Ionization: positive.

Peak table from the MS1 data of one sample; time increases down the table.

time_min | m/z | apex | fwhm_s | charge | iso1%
11.37 | 335.260 | 3.6e1 | 6 | - | -
11.37 | 619.247 | 1.5e1 | 3 | - | -
11.37 | 142.985 | 1.2e1 | 8 | - | -
11.38 | 128.947 | 3.4e1 | 8 | - | -
11.40 | 469.224 | 4.6e1 | 10 | - | -
11.40 | 128.949 | 3.6e1 | 16 | - | -
11.40 | 452.234 | 3.2e1 | 12 | 1 | 29
11.40 | 580.278 | 2.1e1 | 5 | - | -
11.40 | 460.280 | 1.5e1 | 5 | - | -
11.41 | 542.311 | 5.1e1 | 4 | - | -
11.42 | 579.267 | 4.8e1 | 4 | - | -
11.42 | 635.192 | 1.7e1 | 6 | - | -
11.42 | 140.997 | 1.5e1 | 8 | - | -
11.42 | 355.273 | 1.2e1 | 6 | - | -
11.42 | 412.201 | 2.0e1 | 7 | - | -
11.42 | 100.008 | 1.4e1 | 7 | - | -
11.43 | 579.279 | 6.0e1 | 14 | - | -
11.43 | 452.239 | 3.4e1 | 4 | 1 | 28
11.43 | 141.955 | 3.3e1 | 4 | - | -
11.43 | 601.271 | 1.4e1 | 4 | - | -
11.43 | 561.153 | 1.1e1 | 3 | - | -
11.43 | 502.298 | 1.0e1 | 6 | - | -
11.44 | 333.237 | 3.9e1 | 3 | - | -
11.44 | 637.198 | 1.1e1 | 5 | - | -
11.46 | 487.237 | 6.0e1 | 3 | - | -
11.46 | 115.964 | 3.1e1 | 22 | - | -
11.46 | 337.273 | 1.4e1 | 7 | - | -
11.47 | 110.014 | 3.6e1 | 5 | - | -
11.47 | 261.214 | 2.0e1 | 6 | - | -
11.47 | 240.099 | 1.2e1 | 5 | - | -
11.47 | 571.231 | 1.2e1 | 3 | - | -
11.48 | 130.966 | 2.5e1 | 14 | - | -
11.48 | 169.977 | 1.3e1 | 4 | - | -
11.48 | 460.273 | 1.2e1 | 5 | - | -
11.48 | 101.068 | 1.2e1 | 7 | - | -
11.48 | 157.081 | 2.2e1 | 7 | - | -
11.48 | 497.296 | 1.8e1 | 6 | - | -
11.48 | 112.517 | 1.5e1 | 4 | - | -
11.49 | 542.322 | 4.3e1 | 6 | - | -
11.49 | 335.251 | 3.9e1 | 23 | - | -
11.49 | 113.011 | 1.7e1 | 4 | - | -
11.49 | 288.626 | 1.6e1 | 19 | - | -
11.51 | 309.205 | 1.0e1 | 4 | - | -
11.52 | 287.622 | 1.8e1 | 6 | - | -
11.53 | 184.981 | 3.1e1 | 10 | - | -
11.53 | 111.518 | 2.8e1 | 43 | - | -
11.53 | 241.884 | 2.6e1 | 9 | - | -
11.53 | 574.253 | 1.0e1 | 5 | - | -
11.54 | 569.238 | 1.1e1 | 5 | - | -
11.57 | 633.206 | 1.4e1 | 5 | - | -
11.58 | 500.269 | 1.4e1 | 7 | - | -
11.59 | 617.218 | 1.0e1 | 5 | - | -
11.60 | 111.520 | 2.7e1 | 5 | - | -
11.60 | 460.284 | 1.5e1 | 4 | - | -
11.61 | 113.963 | 5.1e1 | 48 | - | -
11.61 | 335.258 | 3.3e1 | 5 | - | -
11.61 | 140.991 | 2.8e1 | 11 | - | -
11.61 | 112.514 | 1.7e1 | 12 | - | -
11.64 | 333.237 | 3.4e1 | 8 | - | -
11.64 | 112.958 | 1.1e1 | 8 | - | -
11.64 | 111.516 | 2.8e1 | 4 | - | -
11.64 | 113.013 | 1.6e1 | 11 | - | -
11.64 | 633.183 | 1.4e1 | 4 | - | -
11.64 | 561.167 | 1.4e1 | 4 | - | -
11.65 | 261.220 | 2.1e1 | 3 | - | -
11.65 | 505.255 | 1.1e1 | 4 | - | -
11.66 | 128.953 | 3.8e1 | 9 | - | -
11.66 | 143.957 | 3.2e1 | 3 | - | -
11.66 | 279.235 | 2.7e1 | 7 | - | -
11.66 | 241.883 | 2.2e1 | 7 | - | -
11.66 | 532.350 | 2.0e1 | 4 | - | -
11.68 | 487.239 | 6.4e1 | 11 | - | -
11.68 | 507.259 | 1.3e1 | 2 | - | -
11.69 | 186.957 | 4.1e1 | 4 | - | -
11.69 | 543.312 | 1.1e1 | 6 | - | -
11.69 | 279.226 | 2.8e1 | 6 | - | -
11.69 | 523.280 | 2.1e1 | 4 | - | -
11.69 | 159.970 | 1.1e1 | 3 | - | -
11.69 | 125.965 | 1.1e1 | 3 | - | -
11.70 | 619.255 | 1.5e1 | 3 | - | -
11.70 | 287.624 | 1.2e1 | 3 | - | -
11.71 | 529.239 | 2.2e1 | 7 | - | -
11.71 | 261.223 | 2.0e1 | 8 | - | -
11.72 | 335.257 | 5.0e1 | 6 | - | -
11.72 | 243.879 | 1.3e1 | 4 | - | -
11.73 | 542.312 | 3.5e1 | 2 | - | -
11.74 | 489.253 | 4.5e1 | 6 | - | -
11.74 | 335.252 | 3.9e1 | 8 | - | -
11.74 | 279.230 | 2.3e1 | 4 | - | -
11.77 | 496.327 | 4.2e1 | 9 | - | -
11.77 | 507.254 | 2.2e1 | 8 | - | -
11.77 | 130.967 | 1.9e1 | 4 | - | -
11.77 | 471.240 | 1.7e1 | 4 | - | -
11.78 | 111.516 | 3.0e1 | 6 | - | -
11.78 | 529.256 | 2.9e1 | 4 | - | -
11.78 | 507.265 | 2.8e1 | 5 | - | -
11.79 | 186.961 | 3.8e1 | 5 | - | -
11.79 | 579.280 | 3.2e1 | 4 | - | -
11.79 | 538.295 | 2.0e1 | 4 | - | -
11.79 | 532.356 | 1.6e1 | 4 | - | -
11.80 | 353.268 | 7.0e1 | 4 | - | -
11.80 | 157.075 | 1.2e1 | 6 | - | -
11.80 | 141.958 | 5.8e1 | 17 | - | -
11.81 | 128.949 | 3.1e1 | 5 | - | -
11.81 | 145.951 | 1.7e1 | 3 | - | -
11.82 | 522.277 | 4.6e1 | 8 | - | -
11.82 | 110.016 | 3.4e1 | 25 | - | -
11.82 | 223.984 | 1.2e1 | 6 | - | -
11.83 | 101.068 | 1.7e1 | 4 | - | -
11.84 | 113.009 | 1.6e1 | 6 | - | -
11.84 | 117.961 | 1.5e1 | 5 | - | -
11.84 | 144.979 | 1.2e1 | 4 | - | -
11.85 | 143.959 | 3.2e1 | 8 | - | -
11.85 | 140.992 | 2.9e1 | 5 | - | -
11.87 | 158.960 | 6.1e1 | 26 | - | -
11.87 | 459.319 | 9.1e0 | 3 | - | -
11.89 | 186.962 | 3.8e1 | 3 | - | -
11.90 | 471.253 | 1.5e1 | 4 | - | -
11.90 | 101.073 | 1.2e1 | 3 | - | -
11.91 | 529.250 | 2.0e1 | 13 | - | -
11.91 | 313.229 | 4.6e1 | 3 | - | -
11.91 | 157.085 | 1.2e1 | 3 | - | -
11.92 | 117.957 | 1.4e1 | 4 | - | -
11.93 | 445.310 | 4.9e1 | 12 | - | -
11.94 | 489.329 | 2.1e1 | 4 | - | -
11.94 | 291.247 | 1.7e1 | 4 | - | -
11.95 | 352.302 | 1.0e1 | 6 | - | -
11.97 | 279.225 | 2.3e1 | 4 | - | -
11.97 | 101.066 | 1.5e1 | 3 | - | -
11.97 | 143.959 | 4.9e1 | 10 | - | -
11.97 | 402.281 | 2.1e1 | 9 | - | -
11.97 | 165.990 | 1.7e1 | 4 | - | -
11.98 | 445.305 | 5.0e1 | 7 | - | -
11.98 | 415.290 | 2.7e1 | 5 | - | -
11.99 | 157.089 | 1.4e1 | 4 | - | -
12.00 | 335.267 | 6.4e1 | 6 | - | -
12.01 | 111.518 | 3.6e1 | 35 | - | -
12.01 | 522.274 | 2.8e1 | 3 | - | -
12.01 | 157.079 | 2.0e1 | 8 | - | -
12.01 | 243.886 | 1.6e1 | 4 | - | -
12.02 | 507.261 | 2.3e1 | 5 | - | -
12.02 | 619.280 | 1.5e1 | 4 | - | -
12.02 | 145.945 | 1.3e1 | 5 | - | -
12.02 | 291.253 | 1.2e1 | 3 | - | -
12.03 | 484.365 | 1.7e1 | 5 | - | -
12.03 | 380.324 | 1.6e1 | 3 | - | -
12.04 | 371.274 | 2.5e1 | 6 | - | -
12.04 | 169.981 | 1.0e1 | 3 | - | -
12.05 | 579.285 | 5.1e1 | 8 | - | -
12.05 | 241.884 | 2.4e1 | 7 | - | -
12.05 | 157.083 | 1.5e1 | 6 | - | -
12.05 | 471.250 | 1.2e1 | 5 | - | -
12.06 | 335.267 | 6.7e1 | 3 | - | -
12.08 | 145.933 | 9.9e0 | 6 | - | -
12.08 | 141.959 | 5.2e1 | 12 | - | -
12.10 | 110.016 | 3.4e1 | 40 | - | -
12.10 | 101.069 | 1.8e1 | 3 | - | -
12.11 | 580.288 | 1.9e1 | 5 | - | -
12.13 | 112.516 | 2.1e1 | 8 | - | -
12.13 | 165.986 | 1.8e1 | 10 | - | -
12.13 | 243.880 | 1.4e1 | 8 | - | -
12.13 | 137.962 | 1.3e1 | 3 | - | -
12.14 | 186.962 | 5.4e1 | 5 | - | -
12.14 | 154.963 | 1.8e1 | 8 | - | -
12.15 | 522.346 | 3.7e1 | 8 | - | -
12.15 | 182.970 | 2.9e1 | 5 | - | -
12.15 | 223.984 | 1.8e1 | 9 | - | -
12.16 | 138.973 | 1.5e1 | 5 | - | -
12.16 | 100.008 | 1.5e1 | 4 | - | -
12.16 | 158.000 | 1.2e1 | 3 | - | -
12.16 | 523.356 | 1.0e1 | 4 | - | -
12.17 | 358.255 | 1.7e1 | 5 | - | -
12.17 | 117.956 | 1.5e1 | 11 | - | -
12.17 | 101.505 | 1.4e1 | 6 | - | -
12.17 | 112.958 | 1.2e1 | 11 | - | -
12.18 | 410.340 | 1.7e1 | 4 | - | -
12.19 | 223.979 | 1.6e1 | 4 | - | -
12.19 | 113.961 | 4.7e1 | 4 | - | -
12.19 | 579.287 | 3.6e1 | 2 | - | -
12.19 | 489.336 | 2.2e1 | 6 | - | -
12.20 | 396.320 | 1.4e1 | 5 | - | -
12.20 | 619.273 | 1.0e1 | 4 | - | -
12.21 | 415.292 | 4.3e1 | 5 | - | -
12.21 | 115.963 | 3.0e1 | 30 | - | -
12.21 | 154.974 | 2.2e1 | 4 | - | -
12.21 | 402.283 | 2.1e1 | 4 | - | -
12.21 | 140.954 | 1.8e1 | 4 | - | -
12.23 | 313.228 | 4.5e1 | 7 | - | -
12.24 | 371.278 | 3.2e1 | 4 | - | -
12.24 | 184.982 | 4.2e1 | 23 | - | -
12.24 | 433.223 | 9.1e0 | 4 | - | -
12.25 | 153.953 | 9.8e0 | 3 | - | -
12.26 | 128.949 | 2.3e1 | 6 | - | -
12.26 | 142.993 | 1.0e1 | 6 | - | -
12.27 | 165.976 | 1.5e1 | 6 | - | -
12.29 | 158.957 | 5.5e1 | 4 | - | -
12.29 | 141.963 | 5.0e1 | 4 | - | -
12.29 | 157.083 | 1.5e1 | 4 | - | -
12.30 | 454.293 | 5.6e1 | 4 | - | -
12.30 | 117.956 | 1.5e1 | 5 | - | -
